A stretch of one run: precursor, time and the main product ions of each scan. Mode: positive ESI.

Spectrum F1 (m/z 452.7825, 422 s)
114.0877(8) 233.0681(13) 251.0842(9) 254.2102(9) 261.1343(14) 270.2431(9) 277.0970(11) 298.2301(9) 300.6974(10) 305.1551(19) 344.7278(12) 349.1833(9) 358.2960(9) 365.1508(9) 393.2061(22) 402.3188(16) 437.2354(10) 446.3468(20) 447.3506(14) 450.2730(7) 450.7806(7) 452.7816(100)

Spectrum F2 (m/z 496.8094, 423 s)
277.0941(5) 305.1531(5) 321.1200(5) 323.2208(5) 344.7301(17) 345.2358(11) 349.1811(5) 366.7450(21) 367.2459(5) 384.3097(5) 389.2575(6) 393.2095(7) 394.7267(5) 402.3209(8) 437.2326(6) 446.3498(5) 481.2624(9) 490.3722(10) 491.3779(4) 493.7929(4) 494.2973(6) 496.8085(100)

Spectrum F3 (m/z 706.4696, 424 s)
226.2119(1) 227.2208(2) 706.4692(100)

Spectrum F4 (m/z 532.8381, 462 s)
189.0384(4) 305.1577(6) 312.2527(4) 319.6832(7) 336.7308(7) 349.1813(5) 358.7431(16) 359.2490(11) 380.7619(13) 381.2641(11) 393.2045(7) 402.7741(10) 403.2757(4) 416.7446(7) 424.7862(6) 481.2595(5) 518.3979(7) 530.3372(5) 532.8364(100)

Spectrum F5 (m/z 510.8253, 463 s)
305.1580(7) 314.7225(5) 336.7344(8) 337.2301(3) 349.1806(7) 358.7474(22) 359.2490(6) 380.7621(10) 381.2663(3) 386.3248(4) 393.2098(5) 394.7297(5) 402.7742(8) 425.2829(5) 437.2350(5) 446.8022(4) 474.3764(3) 475.3840(4) 481.2663(6) 507.8109(6) 508.3188(6) 510.8248(100)

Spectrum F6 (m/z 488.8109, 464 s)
261.1241(6) 296.2601(7) 305.1578(9) 314.7198(5) 336.7359(16) 349.1785(8) 358.7411(11) 359.2526(10) 372.7242(4) 380.7637(12) 381.2593(5) 393.2094(14) 401.1759(4) 402.7761(5) 430.3547(4) 437.2338(4) 474.3735(8) 481.2667(4) 485.7989(5) 486.3015(7) 486.8057(4) 488.8091(100)

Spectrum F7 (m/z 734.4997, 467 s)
217.1020(1) 261.1318(1) 297.2384(1) 305.1577(1) 349.1860(2) 731.4443(1) 734.5006(100)

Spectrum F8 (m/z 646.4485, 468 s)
217.1027(1) 261.1300(4) 305.1577(2) 646.4493(100)

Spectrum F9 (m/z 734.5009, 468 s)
305.1517(4) 349.1844(4) 734.5016(100)

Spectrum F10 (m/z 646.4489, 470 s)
261.1281(4) 305.1532(3) 646.4487(100)

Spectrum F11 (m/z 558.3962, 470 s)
261.1295(5) 558.3971(100)

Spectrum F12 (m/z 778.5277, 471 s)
254.2447(3) 255.2497(3) 778.5291(100)

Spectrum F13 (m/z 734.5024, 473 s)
734.5004(100)

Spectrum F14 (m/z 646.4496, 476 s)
646.4511(100)

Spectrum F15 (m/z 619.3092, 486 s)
499.3555(6) 500.3629(4) 539.3566(2) 616.4073(3) 617.3890(3) 619.3102(100)

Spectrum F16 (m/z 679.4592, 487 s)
677.4459(3) 679.4609(100)

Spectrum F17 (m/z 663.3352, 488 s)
543.3798(4) 660.4653(4) 661.4636(4) 663.3369(100)

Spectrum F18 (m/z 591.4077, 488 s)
133.0860(2) 254.2473(3) 591.4077(100)

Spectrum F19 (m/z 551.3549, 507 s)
465.2420(5) 551.3538(100)

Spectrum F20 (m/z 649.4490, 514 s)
647.4290(1) 649.4498(100)

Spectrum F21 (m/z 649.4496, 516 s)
649.4489(100) 649.5594(4)

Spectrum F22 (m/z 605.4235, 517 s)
133.0838(3) 605.4250(100)

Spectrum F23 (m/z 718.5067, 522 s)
282.2758(4) 283.2800(3) 718.5051(100)

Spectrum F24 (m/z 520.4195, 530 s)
180.9989(3) 282.1902(8) 282.2781(100) 283.2812(18) 284.2787(5) 518.3168(5) 518.3665(5) 520.4148(3)

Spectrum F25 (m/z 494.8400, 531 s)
282.2778(100) 283.2795(19)

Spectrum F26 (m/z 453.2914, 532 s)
133.0845(16) 450.7832(21) 453.2916(100)

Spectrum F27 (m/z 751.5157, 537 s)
749.4995(5) 751.5171(100)

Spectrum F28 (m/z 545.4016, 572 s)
545.4015(100)

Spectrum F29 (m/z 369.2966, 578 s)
106.0849(12) 311.2898(7) 324.3242(9) 325.3324(2) 369.2963(100)

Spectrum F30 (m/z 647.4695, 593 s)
645.4404(4) 647.4708(100)

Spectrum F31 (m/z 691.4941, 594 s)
689.4736(6) 691.4963(100)

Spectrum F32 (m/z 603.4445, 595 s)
603.4448(100)

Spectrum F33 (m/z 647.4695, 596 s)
133.0839(3) 647.4701(100)

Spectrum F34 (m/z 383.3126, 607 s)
95.0828(3) 100.0751(8) 324.3279(17) 338.3731(6) 350.3792(4) 368.3870(17) 383.3115(100)

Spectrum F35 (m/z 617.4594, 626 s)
617.4589(100)

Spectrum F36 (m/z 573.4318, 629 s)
571.4185(2) 573.4324(100)

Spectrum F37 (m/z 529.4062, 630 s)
527.3874(1) 529.4062(100)

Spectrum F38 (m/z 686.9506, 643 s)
133.0845(8) 144.0770(6) 188.0981(8) 686.9489(100)

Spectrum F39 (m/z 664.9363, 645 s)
144.0767(12) 166.0890(11) 177.1108(16) 377.2197(5) 421.2449(9) 664.9352(100)

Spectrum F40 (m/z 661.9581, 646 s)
133.0842(66) 144.0753(73) 166.0866(53) 177.1089(100) 188.0986(53) 221.1441(58) 333.1823(47) 377.2217(42) 659.4589(44)

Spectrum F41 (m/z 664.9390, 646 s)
133.0856(16) 144.0799(7) 377.2071(11) 421.2348(7) 664.9355(100)

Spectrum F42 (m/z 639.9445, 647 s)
133.0835(100) 144.0739(63) 166.0899(86) 177.1115(79) 222.1429(31) 333.1929(35) 377.2084(42) 421.2359(42)

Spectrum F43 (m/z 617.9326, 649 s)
133.0851(75) 144.0748(100) 155.0972(32) 166.0893(53) 177.1099(98) 178.1124(30) 210.1155(34) 221.1361(40) 232.1260(52) 333.1888(47) 421.2417(35) 469.3466(36) 595.3314(35) 615.4460(83)

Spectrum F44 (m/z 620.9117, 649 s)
133.0831(8) 144.0753(18) 177.1092(7) 210.1113(5) 377.2179(6) 613.3360(5) 620.9098(100)

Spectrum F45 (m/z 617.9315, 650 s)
133.0849(100) 144.0772(53) 166.0857(68) 177.1103(53) 178.1117(50) 333.1855(53) 377.2095(39) 421.2323(26) 469.3539(28) 615.4366(31)

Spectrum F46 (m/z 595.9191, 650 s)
133.0848(95) 144.0746(69) 166.0863(100) 177.1092(81) 188.1015(43) 221.1385(47) 465.2578(44)

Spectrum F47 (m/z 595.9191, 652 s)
133.0837(100) 144.0750(56) 166.0876(45) 177.1109(65) 188.1004(44) 210.1127(24) 377.2122(45) 543.3917(23)

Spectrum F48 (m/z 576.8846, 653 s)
133.0846(13) 144.0749(13) 166.0871(7) 377.2153(7) 570.3248(6) 576.8848(100)

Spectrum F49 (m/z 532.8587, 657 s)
177.1100(14) 199.0942(6) 377.2150(6) 421.2407(6) 525.2794(10) 532.8583(100)

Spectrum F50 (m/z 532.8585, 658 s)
133.0865(9) 166.0885(12) 177.1096(15) 375.1919(14) 532.8557(100)

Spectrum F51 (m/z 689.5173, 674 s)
689.5165(100)

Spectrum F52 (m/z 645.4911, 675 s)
645.4912(100)

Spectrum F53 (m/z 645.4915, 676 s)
645.2822(1) 645.4917(100) 645.6666(1) 645.9352(1)

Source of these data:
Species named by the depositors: Homo sapiens
MS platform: maXis
Preparation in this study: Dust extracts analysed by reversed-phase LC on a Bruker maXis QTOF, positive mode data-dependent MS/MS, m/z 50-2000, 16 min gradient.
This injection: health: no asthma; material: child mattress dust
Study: Mattress Dust
Accession: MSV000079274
